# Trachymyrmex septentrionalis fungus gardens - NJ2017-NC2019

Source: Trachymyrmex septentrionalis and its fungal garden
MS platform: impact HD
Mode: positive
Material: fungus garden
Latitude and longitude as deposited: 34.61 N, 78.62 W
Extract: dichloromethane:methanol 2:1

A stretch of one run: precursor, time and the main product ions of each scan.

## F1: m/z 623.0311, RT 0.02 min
623.0316 (100), 558.0158 (29), 541.0069 (9), 540.0048 (92), 478.9838 (4), 477.9851 (35), 475.9902 (20), 457.9781 (5), 455.9832 (18), 415.9679 (12), 413.9694 (11), 395.9605 (4), 393.9638 (18), 351.9527 (9), 331.9439 (10), 290.9149 (5), 289.9314 (6)

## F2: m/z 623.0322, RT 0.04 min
623.0315 (100), 559.0193 (4), 558.0153 (27), 541.0066 (10), 540.0033 (91), 478.9850 (4), 477.9854 (35), 475.9910 (19), 457.9789 (5), 455.9826 (17), 415.9663 (12), 413.9707 (12), 393.9639 (19), 353.9471 (4), 351.9516 (7), 331.9438 (9), 289.9300 (6)

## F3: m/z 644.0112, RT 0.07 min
644.0107 (100), 602.0218 (24)

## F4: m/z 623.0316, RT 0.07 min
623.0320 (100), 558.0153 (31), 541.0071 (9), 540.0036 (94), 478.9869 (5), 477.9855 (36), 475.9899 (21), 457.9753 (6), 455.9825 (20), 415.9651 (13), 413.9703 (13), 393.9636 (21), 353.9490 (5), 351.9510 (9), 331.9447 (11), 290.9156 (5), 289.9313 (5), 269.9214 (4)

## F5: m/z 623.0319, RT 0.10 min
623.0320 (100), 558.0159 (32), 541.0055 (10), 540.0045 (87), 477.9862 (35), 475.9892 (22), 457.9781 (5), 455.9818 (17), 415.9657 (13), 413.9708 (14), 395.9591 (4), 393.9630 (18), 373.9579 (4), 353.9463 (5), 351.9514 (7), 331.9459 (9), 291.9266 (4), 289.9302 (6)

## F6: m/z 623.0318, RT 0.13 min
623.0317 (100), 558.0146 (29), 541.0079 (10), 540.0038 (95), 478.9855 (4), 477.9860 (36), 475.9905 (21), 457.9784 (5), 455.9828 (18), 415.9661 (13), 413.9713 (13), 393.9629 (19), 353.9470 (4), 351.9524 (7), 331.9439 (10), 329.9475 (4), 289.9307 (5), 269.9225 (5)

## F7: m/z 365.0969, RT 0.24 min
365.0976 (100), 363.0823 (3), 327.1048 (7), 261.0709 (2), 249.0676 (2), 235.0508 (2), 231.0117 (2), 221.0483 (2), 215.0355 (7), 211.0042 (3), 205.0505 (2), 203.0346 (38), 193.0380 (3), 187.0385 (8), 176.0418 (4), 175.0374 (94), 157.0112 (4)

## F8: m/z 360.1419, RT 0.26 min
275.0606 (3), 273.0468 (4), 209.0163 (2), 193.0354 (3), 187.0395 (2), 181.9900 (2), 172.0315 (4), 171.0426 (3), 163.0390 (19), 146.0292 (3), 145.0266 (74), 142.0000 (3), 139.0155 (5), 128.0174 (4), 127.0134 (65), 115.0116 (8), 111.0167 (4), 109.0009 (18), 100.9955 (2), 99.0151 (12), 98.0028 (2), 96.9995 (38), 91.0096 (6), 87.0133 (4), 86.0013 (4), 84.9977 (100), 81.0023 (8), 69.0007 (9)

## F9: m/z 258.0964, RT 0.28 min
258.0984 (3), 240.0836 (3), 185.0547 (3), 184.0543 (62), 169.0310 (3), 166.0422 (9), 142.9892 (4), 129.0280 (2), 125.0146 (3), 124.9745 (100), 124.0140 (40), 118.0623 (4), 112.0223 (5), 105.0815 (3), 104.0793 (65), 98.9557 (19), 96.9992 (3), 86.0659 (23), 85.0003 (2), 71.0403 (4)

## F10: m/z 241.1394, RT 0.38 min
241.1398 (100), 213.1402 (3), 196.0789 (11), 179.0359 (2), 168.0821 (3), 144.0797 (3), 128.0815 (3), 119.9970 (2), 111.0164 (2), 108.0161 (2), 84.0488 (4)

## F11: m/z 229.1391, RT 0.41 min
229.1385 (66), 170.0594 (4), 143.0647 (10), 142.0629 (100), 137.9946 (3), 128.9254 (3), 124.0490 (5), 121.0025 (3), 116.0444 (3), 114.0657 (4), 114.0287 (7), 97.0015 (3), 96.0532 (7), 86.0296 (3), 70.0320 (17)

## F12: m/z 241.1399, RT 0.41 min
241.1398 (100), 196.0778 (11), 181.9913 (3), 169.0793 (3), 163.9732 (3), 151.0633 (3), 136.9976 (3), 128.0825 (3), 70.0331 (2)

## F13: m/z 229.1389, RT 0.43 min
229.1387 (85), 170.0587 (7), 143.0661 (4), 142.0629 (100), 138.0288 (3), 124.0483 (4), 114.0633 (4), 114.0291 (8), 111.0168 (3), 98.0346 (3), 70.0314 (20)

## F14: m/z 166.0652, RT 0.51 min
121.0592 (10), 120.0551 (100), 119.0480 (3), 118.0383 (3), 107.0204 (2), 105.0166 (2), 104.0295 (6), 103.0258 (88), 95.0197 (3), 93.0401 (10), 91.0242 (8), 84.9297 (2), 79.0230 (5)

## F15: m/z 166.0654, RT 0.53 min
121.0583 (11), 120.0547 (100), 119.0459 (2), 105.0165 (4), 104.0291 (8), 103.0258 (95), 95.0196 (2), 93.0406 (4), 92.0261 (2), 91.0250 (5), 79.0221 (6), 77.0060 (4)

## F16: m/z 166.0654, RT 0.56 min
121.0584 (8), 120.0551 (100), 119.0487 (3), 107.0222 (3), 105.0166 (3), 104.0297 (7), 103.0261 (92), 95.0205 (2), 93.0403 (11), 91.0249 (10), 79.0224 (5), 77.0065 (5)

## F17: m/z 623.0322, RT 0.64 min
623.0311 (100), 559.0172 (4), 558.0156 (33), 541.0057 (10), 540.0042 (95), 478.9893 (5), 477.9855 (40), 475.9897 (23), 457.9779 (7), 455.9822 (21), 415.9665 (13), 413.9710 (14), 395.9599 (4), 393.9641 (22), 373.9578 (5), 353.9469 (5), 351.9518 (9), 333.9427 (5), 331.9442 (15), 329.9477 (4), 290.9154 (4), 289.9305 (6), 287.9367 (4), 274.9199 (4), 269.9244 (5), 125.9663 (4)

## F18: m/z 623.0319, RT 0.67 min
623.0322 (96), 559.0175 (4), 558.0157 (33), 541.0049 (10), 540.0045 (100), 477.9858 (39), 475.9902 (23), 457.9797 (7), 455.9835 (18), 415.9672 (13), 413.9708 (15), 395.9622 (4), 393.9641 (23), 373.9564 (4), 353.9471 (4), 351.9515 (8), 331.9439 (11), 329.9488 (4), 291.9276 (4), 290.9151 (5), 289.9325 (7), 287.9340 (5), 269.9232 (5)

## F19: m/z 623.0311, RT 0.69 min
623.0316 (100), 558.0153 (34), 541.0062 (9), 540.0046 (97), 478.9837 (5), 477.9854 (36), 475.9896 (21), 457.9813 (6), 455.9837 (21), 415.9667 (15), 413.9714 (13), 395.9604 (4), 393.9631 (22), 373.9562 (5), 353.9478 (5), 351.9525 (8), 349.9571 (4), 333.9391 (4), 331.9445 (12), 311.9356 (4), 290.9166 (5), 289.9316 (7), 269.9241 (4)

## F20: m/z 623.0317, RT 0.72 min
623.0318 (99), 559.0172 (4), 558.0157 (32), 541.0088 (10), 540.0044 (100), 478.9825 (4), 477.9850 (37), 475.9905 (20), 457.9792 (7), 455.9837 (18), 415.9655 (15), 413.9712 (12), 395.9610 (4), 393.9637 (23), 373.9572 (4), 353.9476 (5), 351.9514 (8), 349.9559 (4), 333.9397 (4), 331.9453 (12), 329.9478 (4), 291.9271 (4), 290.9159 (4), 289.9315 (5), 287.9354 (4), 269.9237 (5), 125.9658 (4)

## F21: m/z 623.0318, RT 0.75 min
623.0318 (100), 559.0167 (4), 558.0153 (37), 541.0070 (10), 540.0037 (99), 478.9842 (4), 477.9862 (43), 475.9893 (25), 457.9791 (7), 455.9833 (22), 415.9666 (14), 413.9709 (15), 395.9613 (5), 393.9633 (24), 391.9690 (4), 373.9587 (4), 353.9482 (6), 351.9503 (7), 331.9456 (13), 291.9280 (5), 290.9169 (4), 289.9311 (9), 269.9242 (5)

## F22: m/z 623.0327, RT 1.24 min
623.0325 (98), 558.0160 (35), 541.0064 (10), 540.0042 (100), 477.9862 (39), 475.9889 (22), 457.9796 (7), 455.9835 (20), 415.9678 (15), 413.9706 (15), 395.9606 (4), 393.9642 (24), 373.9570 (4), 353.9481 (6), 351.9526 (11), 333.9388 (4), 331.9450 (13), 329.9505 (4), 290.9160 (4), 289.9317 (7), 269.9241 (6)

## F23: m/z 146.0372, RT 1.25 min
146.0370 (100), 128.0274 (5), 118.0396 (11), 117.0318 (8), 91.0245 (19)

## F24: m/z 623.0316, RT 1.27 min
623.0312 (100), 558.0159 (28), 541.0062 (9), 540.0042 (90), 478.9856 (4), 477.9856 (34), 475.9892 (20), 457.9788 (5), 455.9828 (19), 415.9664 (14), 413.9709 (13), 395.9613 (4), 393.9640 (21), 353.9485 (4), 351.9517 (8), 333.9414 (4), 331.9446 (12), 289.9324 (6), 269.9246 (4), 125.9660 (4)

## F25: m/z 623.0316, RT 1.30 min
623.0320 (100), 558.0143 (32), 541.0062 (9), 540.0035 (95), 478.9843 (4), 477.9852 (39), 475.9891 (20), 457.9780 (5), 455.9830 (19), 415.9679 (12), 413.9712 (13), 395.9589 (5), 393.9642 (20), 353.9474 (5), 352.9353 (4), 351.9521 (8), 331.9441 (12), 329.9497 (4), 309.9400 (4), 291.9274 (4), 290.9155 (5), 289.9319 (6), 287.9359 (5), 274.9196 (4), 269.9237 (4), 125.9659 (5)

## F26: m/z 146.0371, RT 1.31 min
146.0368 (100), 128.0239 (3), 118.0403 (6), 117.0305 (10), 104.0200 (6), 98.9745 (3), 91.0249 (11), 89.0091 (2), 77.0076 (3)

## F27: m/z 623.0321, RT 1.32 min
623.0314 (100), 558.0156 (31), 541.0051 (9), 540.0044 (94), 478.9776 (4), 477.9851 (37), 475.9896 (21), 457.9785 (6), 455.9831 (19), 415.9664 (13), 413.9704 (14), 395.9610 (5), 393.9641 (23), 373.9564 (5), 353.9465 (4), 351.9522 (10), 333.9390 (4), 331.9442 (13), 311.9359 (4), 291.9261 (4), 290.9191 (4), 289.9316 (7), 269.9238 (5), 125.9658 (4)

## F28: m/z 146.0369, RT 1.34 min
146.0367 (100), 128.0243 (13), 118.0395 (12), 104.0205 (10), 95.0198 (3), 91.0239 (23), 77.0065 (11), 65.0066 (5)

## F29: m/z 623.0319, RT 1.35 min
623.0322 (95), 559.0168 (4), 558.0151 (31), 541.0060 (10), 540.0046 (100), 478.9849 (4), 477.9852 (37), 475.9908 (23), 457.9810 (6), 455.9830 (19), 415.9672 (13), 413.9712 (16), 395.9630 (4), 393.9643 (23), 373.9554 (4), 353.9476 (5), 352.9368 (4), 351.9519 (9), 333.9416 (4), 331.9442 (13), 329.9507 (4), 311.9373 (4), 292.9117 (4), 290.9149 (4), 289.9320 (7), 287.9373 (6), 269.9252 (5), 125.9663 (4)

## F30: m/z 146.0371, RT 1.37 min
146.0366 (100), 132.0406 (4), 128.0250 (11), 118.0404 (20), 117.0298 (10), 104.0205 (6), 91.0240 (18)

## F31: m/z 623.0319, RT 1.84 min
623.0319 (100), 558.0156 (31), 541.0060 (10), 540.0040 (100), 478.9835 (5), 477.9862 (38), 475.9904 (25), 457.9773 (5), 455.9835 (21), 415.9676 (15), 413.9702 (16), 395.9610 (5), 393.9637 (23), 373.9552 (4), 353.9478 (6), 351.9520 (8), 333.9389 (4), 331.9440 (12), 329.9481 (4), 311.9373 (5), 291.9267 (4), 290.9166 (5), 289.9314 (8), 269.9245 (4)

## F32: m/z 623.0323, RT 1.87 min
623.0315 (100), 558.0144 (32), 541.0060 (11), 540.0043 (98), 478.9863 (4), 477.9858 (35), 475.9900 (24), 457.9787 (6), 455.9821 (17), 415.9670 (15), 413.9704 (14), 395.9603 (4), 393.9637 (25), 373.9575 (4), 353.9481 (5), 351.9508 (8), 349.9556 (4), 333.9394 (4), 331.9446 (13), 329.9493 (4), 290.9160 (4), 289.9292 (7), 287.9369 (4), 125.9659 (4)

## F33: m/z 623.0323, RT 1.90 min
623.0317 (100), 558.0151 (32), 541.0079 (10), 540.0049 (95), 478.9833 (5), 477.9857 (37), 475.9895 (23), 457.9794 (7), 455.9838 (20), 415.9662 (14), 413.9707 (17), 395.9593 (4), 393.9642 (21), 373.9569 (4), 353.9466 (4), 351.9520 (9), 333.9407 (5), 331.9447 (11), 291.9261 (4), 290.9160 (5), 289.9323 (8), 287.9355 (4), 269.9241 (5)

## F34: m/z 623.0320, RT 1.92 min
623.0322 (96), 559.0195 (4), 558.0151 (34), 541.0059 (10), 540.0050 (100), 478.9825 (4), 477.9865 (40), 475.9906 (23), 457.9823 (6), 455.9838 (18), 415.9676 (14), 413.9696 (13), 395.9612 (5), 393.9633 (22), 373.9556 (5), 353.9476 (5), 351.9525 (9), 331.9442 (13), 329.9495 (4), 290.9161 (5), 289.9308 (8), 287.9356 (4), 269.9248 (6), 125.9665 (4)

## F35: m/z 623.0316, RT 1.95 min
623.0320 (99), 558.0159 (32), 541.0041 (10), 540.0044 (100), 478.9852 (4), 477.9854 (41), 475.9900 (23), 457.9798 (7), 455.9829 (20), 415.9669 (15), 413.9715 (14), 395.9583 (4), 393.9637 (24), 373.9569 (4), 353.9474 (4), 351.9514 (9), 333.9377 (6), 331.9445 (14), 329.9498 (4), 291.9266 (5), 290.9158 (5), 289.9313 (7), 287.9349 (4), 125.9658 (6)

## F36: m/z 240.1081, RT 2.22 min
220.9917 (4), 166.0748 (9), 165.0695 (100), 148.0597 (5), 147.0584 (34), 129.0459 (8), 128.0353 (5), 120.0601 (10), 119.0598 (51), 118.0465 (5), 109.0368 (8), 107.0221 (45), 105.0419 (20), 105.0079 (6), 93.0406 (15), 93.0037 (11), 92.0277 (5), 91.0249 (39), 79.0221 (18), 77.0065 (5), 67.0207 (6)

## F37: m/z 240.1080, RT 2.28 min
166.0738 (9), 165.0705 (100), 147.0574 (19), 120.0610 (8), 119.0594 (42), 117.0439 (19), 107.0213 (26), 105.0436 (18), 105.0029 (6), 93.0404 (11), 91.0245 (38), 79.0234 (19)

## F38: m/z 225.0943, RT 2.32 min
225.0928 (12), 223.0072 (100), 180.0183 (6), 179.0142 (30), 163.0160 (4), 160.9991 (4), 152.9954 (5), 144.0121 (4), 119.0244 (5), 111.0166 (4)

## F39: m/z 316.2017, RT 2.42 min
316.2026 (22), 195.0073 (4), 184.1465 (3), 159.0454 (4), 149.0744 (3), 128.0827 (8), 124.0948 (5), 123.0913 (31), 115.0117 (19), 102.0633 (100), 84.0496 (14), 81.0372 (5)

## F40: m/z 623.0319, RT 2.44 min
623.0322 (100), 558.0153 (29), 541.0039 (8), 540.0039 (97), 478.9854 (4), 477.9858 (40), 475.9902 (23), 457.9801 (5), 455.9832 (19), 415.9668 (12), 413.9709 (14), 395.9597 (4), 393.9643 (23), 373.9560 (4), 353.9472 (5), 351.9512 (9), 333.9402 (4), 331.9447 (11), 329.9476 (4), 311.9359 (4), 291.9258 (4), 290.9146 (4), 289.9322 (7), 287.9360 (4), 269.9239 (4)

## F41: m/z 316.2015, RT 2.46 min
316.2020 (16), 184.1488 (4), 128.0816 (12), 123.0909 (28), 115.0114 (11), 102.0632 (100), 95.0577 (4), 84.0506 (13), 81.0391 (11)

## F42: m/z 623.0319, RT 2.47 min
623.0314 (100), 558.0145 (29), 541.0090 (10), 540.0042 (97), 477.9847 (34), 475.9888 (20), 457.9789 (6), 455.9814 (18), 415.9673 (12), 413.9716 (13), 393.9644 (19), 373.9571 (4), 353.9493 (4), 351.9519 (7), 333.9394 (4), 331.9444 (11), 289.9322 (6), 269.9245 (4)

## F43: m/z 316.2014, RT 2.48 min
145.0759 (7), 135.0180 (5), 131.0621 (6), 123.0900 (18), 119.0598 (6), 115.0139 (12), 102.0630 (100), 95.0543 (6), 81.0388 (7)

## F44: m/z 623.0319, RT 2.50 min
623.0316 (98), 558.0148 (32), 541.0056 (11), 540.0044 (100), 477.9857 (40), 475.9893 (21), 457.9765 (6), 455.9837 (19), 415.9668 (10), 413.9699 (13), 395.9604 (4), 393.9633 (24), 353.9481 (4), 351.9516 (8), 331.9444 (11), 311.9357 (4), 290.9164 (4), 289.9321 (5), 269.9241 (4)

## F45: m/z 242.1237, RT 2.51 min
205.0008 (4), 197.0567 (9), 179.0517 (17), 151.0524 (39), 137.0759 (5), 137.0335 (8), 123.0534 (6), 121.0757 (44), 119.0591 (7), 119.0233 (19), 118.0156 (17), 109.0730 (7), 105.0437 (12), 105.0161 (7), 98.9467 (6), 95.0567 (25), 95.0196 (11), 94.0453 (11), 93.0405 (100), 92.0309 (5), 91.0244 (52), 81.0385 (19), 79.0234 (25), 67.0196 (6)

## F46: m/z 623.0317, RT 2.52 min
623.0316 (96), 558.0142 (31), 541.0067 (11), 540.0036 (100), 478.9810 (4), 477.9851 (39), 475.9905 (22), 457.9776 (6), 455.9819 (20), 415.9665 (14), 413.9714 (14), 395.9613 (4), 393.9646 (23), 373.9573 (5), 353.9472 (5), 351.9516 (7), 333.9401 (4), 331.9444 (12), 329.9490 (4), 291.9269 (4), 290.9154 (6), 289.9320 (8), 274.9202 (4), 269.9226 (5)

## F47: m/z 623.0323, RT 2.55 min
623.0316 (95), 559.0180 (4), 558.0148 (29), 541.0052 (10), 540.0042 (100), 478.9829 (4), 477.9853 (36), 475.9899 (20), 457.9777 (7), 455.9838 (19), 415.9661 (13), 413.9704 (12), 395.9596 (4), 393.9644 (21), 373.9567 (5), 371.9591 (3), 353.9485 (5), 352.9366 (4), 351.9516 (7), 333.9385 (4), 331.9445 (12), 329.9485 (4), 290.9151 (4), 289.9307 (8), 287.9377 (4), 269.9240 (4)

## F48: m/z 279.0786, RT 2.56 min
279.0775 (14), 214.1003 (3), 213.0964 (19), 205.0297 (4), 204.0261 (65), 188.0082 (2), 186.0145 (34), 156.9917 (3), 155.9893 (47), 125.0629 (5), 125.0481 (3), 124.0616 (100), 123.0524 (4), 122.0447 (8), 110.0328 (2), 109.0206 (3), 108.0172 (62), 107.0325 (3), 95.0312 (4), 92.0201 (24), 80.0184 (2), 65.0052 (2)

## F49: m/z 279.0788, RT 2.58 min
279.0792 (11), 214.1002 (2), 213.0964 (21), 206.0227 (2), 205.0279 (5), 204.0262 (54), 186.0140 (27), 156.9923 (3), 155.9893 (41), 125.0641 (7), 125.0470 (3), 124.0615 (100), 123.0523 (3), 122.0457 (10), 110.0329 (4), 109.0205 (4), 108.0169 (70), 107.0329 (3), 95.0314 (5), 93.0253 (4), 92.0198 (26), 80.0183 (2), 65.0051 (3)

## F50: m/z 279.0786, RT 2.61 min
279.0777 (11), 214.0996 (2), 213.0966 (16), 206.0244 (3), 205.0282 (2), 204.0259 (51), 186.0138 (25), 156.9923 (2), 155.9894 (39), 125.0633 (5), 125.0474 (3), 124.0615 (100), 123.0531 (2), 122.0456 (8), 110.0327 (4), 109.0200 (4), 108.0170 (64), 95.0312 (3), 93.0262 (3), 92.0199 (28), 65.0046 (3)

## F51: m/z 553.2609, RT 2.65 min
553.2595 (100), 551.2397 (5), 536.2676 (3), 535.2438 (3), 373.1906 (5), 365.0667 (3), 355.1498 (3), 301.0623 (5), 295.1386 (3), 295.1049 (4), 294.0900 (3), 293.0864 (3), 283.1401 (4), 281.1249 (7), 279.1064 (9), 269.0278 (3), 180.0809 (3), 179.0472 (3)
